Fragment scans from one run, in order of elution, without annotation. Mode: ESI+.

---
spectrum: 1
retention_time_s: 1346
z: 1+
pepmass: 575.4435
moz: [95.0860, 123.0807, 332.2335, 347.2959, 383.3772, 415.3946]
y: [100, 53, 51, 58, 63, 64]

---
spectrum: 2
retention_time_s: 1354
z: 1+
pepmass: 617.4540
moz: [70.9072, 72.9392, 77.0333, 86.0971, 89.0599, 95.0862, 163.1485, 201.9098, 362.7194]
y: [56, 51, 45, 100, 50, 65, 45, 51, 52]

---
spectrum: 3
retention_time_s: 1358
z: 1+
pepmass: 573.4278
moz: [52.5054, 71.4255, 76.7992, 84.5875, 87.3208, 97.7020, 97.7076, 135.9825, 205.2604, 469.9890]
y: [6, 100, 6, 7, 7, 7, 23, 6, 6, 6]

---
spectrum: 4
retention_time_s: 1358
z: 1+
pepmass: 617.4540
moz: [83.9667, 86.0970, 95.0866, 109.1015, 314.0388, 344.0176]
y: [30, 100, 57, 34, 32, 39]

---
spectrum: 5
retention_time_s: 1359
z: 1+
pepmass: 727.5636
moz: [80.0750, 95.0863, 135.1167, 149.1325, 193.0833, 227.9778, 277.3144, 341.2095, 359.2190, 727.5632]
y: [5, 8, 5, 6, 14, 9, 6, 13, 100, 17]

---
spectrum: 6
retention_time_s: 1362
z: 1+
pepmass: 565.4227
moz: [57.0708, 67.0550, 71.0864, 89.0605, 95.0862, 109.1017, 111.0344, 282.2791, 310.3093, 325.2098]
y: [66, 44, 70, 44, 83, 55, 41, 82, 100, 38]

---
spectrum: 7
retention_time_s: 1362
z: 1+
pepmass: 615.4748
moz: [84.9112, 89.0604, 348.1864, 450.2718, 564.2833, 585.5085]
y: [64, 100, 64, 66, 65, 76]

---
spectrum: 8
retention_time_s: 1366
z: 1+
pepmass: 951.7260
moz: [67.0550, 69.0343, 81.0705, 83.0862, 95.0864, 198.0303]
y: [64, 46, 60, 69, 100, 43]

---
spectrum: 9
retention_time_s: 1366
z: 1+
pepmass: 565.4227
moz: [57.0709, 71.0862, 81.0703, 95.0860, 97.1018, 282.2789, 310.3074, 420.0409]
y: [72, 37, 42, 100, 42, 84, 71, 39]

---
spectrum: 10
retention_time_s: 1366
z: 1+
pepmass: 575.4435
moz: [67.0550, 98.9846, 236.7522, 272.1266]
y: [100, 96, 83, 89]

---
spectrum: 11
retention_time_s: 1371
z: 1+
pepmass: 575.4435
moz: [73.0289, 76.0314, 98.9847, 107.0235, 226.0324, 258.3128, 377.3677]
y: [100, 85, 93, 93, 94, 90, 99]

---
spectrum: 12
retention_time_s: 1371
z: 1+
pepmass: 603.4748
moz: [55.0552, 69.0707, 81.0706, 83.0863, 93.0704, 95.0861, 97.1017, 328.1245, 379.3524, 492.7764]
y: [46, 92, 43, 100, 31, 56, 43, 35, 32, 34]

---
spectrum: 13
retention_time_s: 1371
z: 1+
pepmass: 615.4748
moz: [67.0551, 89.0605, 97.1023, 382.3637]
y: [47, 100, 36, 43]

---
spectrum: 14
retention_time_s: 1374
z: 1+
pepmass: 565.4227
moz: [57.0709, 58.9213, 81.0704, 83.0862, 95.0861, 97.1022, 109.1016, 282.2815, 292.7711, 310.3110]
y: [98, 36, 100, 43, 65, 43, 43, 42, 36, 74]

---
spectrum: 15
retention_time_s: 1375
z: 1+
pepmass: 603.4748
moz: [55.0551, 57.0707, 67.0553, 69.0707, 81.0704, 83.0861, 95.0862, 97.1018, 135.1166, 235.1324]
y: [39, 56, 76, 98, 100, 76, 88, 57, 44, 39]

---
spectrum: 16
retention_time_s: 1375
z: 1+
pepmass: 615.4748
moz: [51.0526, 72.0296, 89.0601, 95.0860, 175.0611, 504.4392, 537.7384]
y: [56, 62, 100, 62, 60, 68, 67]

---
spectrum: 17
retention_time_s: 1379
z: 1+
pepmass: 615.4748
moz: [57.0707, 71.0322, 89.0603, 93.0691, 95.0864, 145.1209, 363.4265, 377.2098, 412.3248, 514.1893]
y: [49, 45, 100, 47, 53, 51, 48, 45, 48, 54]

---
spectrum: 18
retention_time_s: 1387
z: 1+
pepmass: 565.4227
moz: [57.0708, 62.9906, 69.0707, 85.1020, 95.0863, 109.1028, 188.2008, 282.2792, 310.3098, 342.7814]
y: [96, 45, 50, 53, 56, 39, 40, 92, 100, 40]

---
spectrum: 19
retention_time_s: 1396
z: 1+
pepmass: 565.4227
moz: [57.0709, 71.0864, 85.1019, 95.0863, 229.2628, 282.2797, 310.3110, 330.9405, 458.7575, 506.7377]
y: [100, 73, 57, 100, 47, 71, 53, 45, 52, 55]

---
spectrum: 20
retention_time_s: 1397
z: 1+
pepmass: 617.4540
moz: [61.9987, 77.9996, 86.0970, 351.4277]
y: [39, 40, 100, 43]

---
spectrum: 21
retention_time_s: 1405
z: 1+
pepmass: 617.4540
moz: [69.0707, 86.0972, 95.0860, 113.9835]
y: [69, 100, 51, 50]

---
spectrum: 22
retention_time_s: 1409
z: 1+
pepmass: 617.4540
moz: [86.0971, 95.0857, 115.9079, 191.8024, 260.0023, 427.2632, 448.0615]
y: [100, 58, 39, 44, 41, 40, 44]

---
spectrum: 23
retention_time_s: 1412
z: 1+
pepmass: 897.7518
moz: [64.8967, 69.0710, 83.0861, 86.0970, 95.0856, 139.1137, 184.0731, 227.1997, 324.1557, 656.6120]
y: [64, 70, 71, 60, 86, 45, 100, 56, 53, 69]

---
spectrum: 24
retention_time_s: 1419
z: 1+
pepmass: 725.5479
moz: [60.0565, 60.0817, 109.1015, 220.7875, 227.9879, 442.7383, 483.9622, 511.3514, 579.5084, 630.4941]
y: [100, 6, 6, 5, 8, 6, 5, 5, 6, 8]

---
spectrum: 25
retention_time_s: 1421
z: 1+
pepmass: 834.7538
moz: [71.0867, 81.0705, 86.0968, 91.0579, 109.0340, 109.1013, 167.0551, 184.0728, 225.0432, 425.1416]
y: [50, 59, 40, 93, 38, 46, 44, 100, 43, 39]

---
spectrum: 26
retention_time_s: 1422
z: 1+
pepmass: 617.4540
moz: [86.0970, 161.9092, 351.9003, 358.1457, 425.4203, 522.9846]
y: [100, 55, 64, 60, 52, 67]

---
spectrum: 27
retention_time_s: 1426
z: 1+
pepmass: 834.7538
moz: [69.0706, 81.0707, 91.0579, 95.0860, 109.1016, 121.1024, 184.0732, 538.7983, 585.3479, 759.7852]
y: [44, 80, 100, 47, 40, 38, 69, 36, 38, 43]

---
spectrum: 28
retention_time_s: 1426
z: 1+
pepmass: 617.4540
moz: [81.0706, 86.0970, 231.0301, 247.1300, 248.1342, 552.9294]
y: [46, 44, 35, 100, 68, 35]

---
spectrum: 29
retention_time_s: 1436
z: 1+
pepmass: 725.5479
moz: [60.0565, 60.0818, 62.9827, 77.9696, 78.9776, 81.0705, 83.0866, 95.0860, 107.0857, 147.1177]
y: [100, 10, 4, 12, 4, 5, 4, 6, 4, 4]

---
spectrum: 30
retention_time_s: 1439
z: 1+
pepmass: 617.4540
moz: [60.0352, 81.0700, 85.1018, 86.0971, 228.2750, 518.7595]
y: [67, 58, 82, 100, 57, 62]

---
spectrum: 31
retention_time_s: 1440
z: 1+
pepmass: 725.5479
moz: [60.0565, 60.0817, 77.9696, 91.0432, 95.0861, 162.9304, 178.9141, 227.9749, 557.7127]
y: [100, 12, 8, 4, 7, 5, 6, 9, 5]

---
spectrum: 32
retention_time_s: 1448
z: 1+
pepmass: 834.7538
moz: [91.0579, 93.0046, 101.8706, 111.1254, 124.9910, 162.0710, 167.0547, 184.0733, 227.2012, 280.9738]
y: [52, 16, 17, 16, 19, 16, 22, 100, 18, 17]

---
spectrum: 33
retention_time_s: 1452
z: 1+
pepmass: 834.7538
moz: [61.9773, 91.0577, 145.9917, 184.0736, 299.0622, 709.9457]
y: [26, 50, 28, 100, 44, 38]

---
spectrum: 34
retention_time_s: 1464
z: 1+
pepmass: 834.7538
moz: [86.0970, 91.0580, 125.0001, 184.0735, 186.9048, 266.1603, 759.4982]
y: [31, 33, 17, 100, 15, 15, 22]

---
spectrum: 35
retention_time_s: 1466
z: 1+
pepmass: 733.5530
moz: [55.0189, 57.0708, 71.0863, 73.0293, 74.9905, 85.1018, 102.9853, 120.9956, 121.9987, 193.0168]
y: [7, 15, 11, 6, 7, 9, 44, 100, 7, 7]

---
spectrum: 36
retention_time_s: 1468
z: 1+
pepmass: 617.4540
moz: [70.1594, 71.3475, 71.3521, 76.2354, 81.0704, 97.7085, 107.7834, 123.5479, 258.8837, 437.6310]
y: [6, 100, 14, 6, 7, 20, 7, 7, 7, 7]

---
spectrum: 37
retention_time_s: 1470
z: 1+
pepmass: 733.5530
moz: [55.0188, 57.0707, 71.0865, 73.0292, 74.9908, 85.1016, 102.9853, 120.9956, 121.9989, 227.9827]
y: [9, 13, 9, 8, 8, 7, 55, 100, 9, 7]

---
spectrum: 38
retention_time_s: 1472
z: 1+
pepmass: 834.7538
moz: [71.0856, 86.0971, 95.0858, 147.8575, 184.0731, 188.0594, 620.1307, 825.8248]
y: [35, 41, 36, 33, 100, 32, 30, 40]

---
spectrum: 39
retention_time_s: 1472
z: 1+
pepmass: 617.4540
moz: [81.0711, 85.0549, 105.0258, 166.1474, 182.1882, 429.3588, 547.9677]
y: [91, 78, 81, 92, 90, 100, 99]

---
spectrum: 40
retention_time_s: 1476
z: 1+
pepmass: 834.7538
moz: [83.8874, 91.0580, 103.9291, 153.8818, 178.0733, 184.0734, 266.7121, 299.0625, 660.0124]
y: [37, 47, 33, 32, 33, 100, 35, 42, 46]

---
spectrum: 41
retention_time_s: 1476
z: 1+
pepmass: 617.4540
moz: [86.0967, 144.9482, 241.1564, 533.8682]
y: [82, 88, 100, 98]

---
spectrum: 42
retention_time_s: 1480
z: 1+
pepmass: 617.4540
moz: [73.0371, 86.0970, 89.0607, 95.0863]
y: [51, 100, 56, 53]

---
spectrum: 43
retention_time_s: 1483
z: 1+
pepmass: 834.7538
moz: [65.0391, 91.0582, 134.1189, 184.0738, 193.9411, 239.0968, 357.2708, 665.4832]
y: [47, 48, 40, 100, 44, 53, 46, 46]

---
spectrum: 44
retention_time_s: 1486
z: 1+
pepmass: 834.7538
moz: [70.9116, 91.0580, 184.0730, 261.2345, 267.2566, 281.9687, 457.1927]
y: [40, 59, 100, 36, 43, 40, 45]

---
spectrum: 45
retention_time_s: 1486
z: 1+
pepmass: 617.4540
moz: [66.8950, 84.0186, 120.8886, 142.9099, 356.9557]
y: [84, 79, 82, 100, 93]

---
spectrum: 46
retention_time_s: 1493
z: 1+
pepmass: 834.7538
moz: [76.9532, 91.0580, 184.0734, 250.7812, 427.8929, 826.8482]
y: [37, 83, 100, 43, 42, 45]

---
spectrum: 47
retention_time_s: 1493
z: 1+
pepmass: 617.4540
moz: [67.0550, 81.0703, 114.0630, 148.0778, 164.1057, 227.9706]
y: [55, 100, 57, 64, 53, 53]

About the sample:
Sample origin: Homo sapiens
Instrument: Q Exactive Plus
Extract: MTBE/methanol
Clinical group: lean, no diabetes
Material: blood plasma
Title: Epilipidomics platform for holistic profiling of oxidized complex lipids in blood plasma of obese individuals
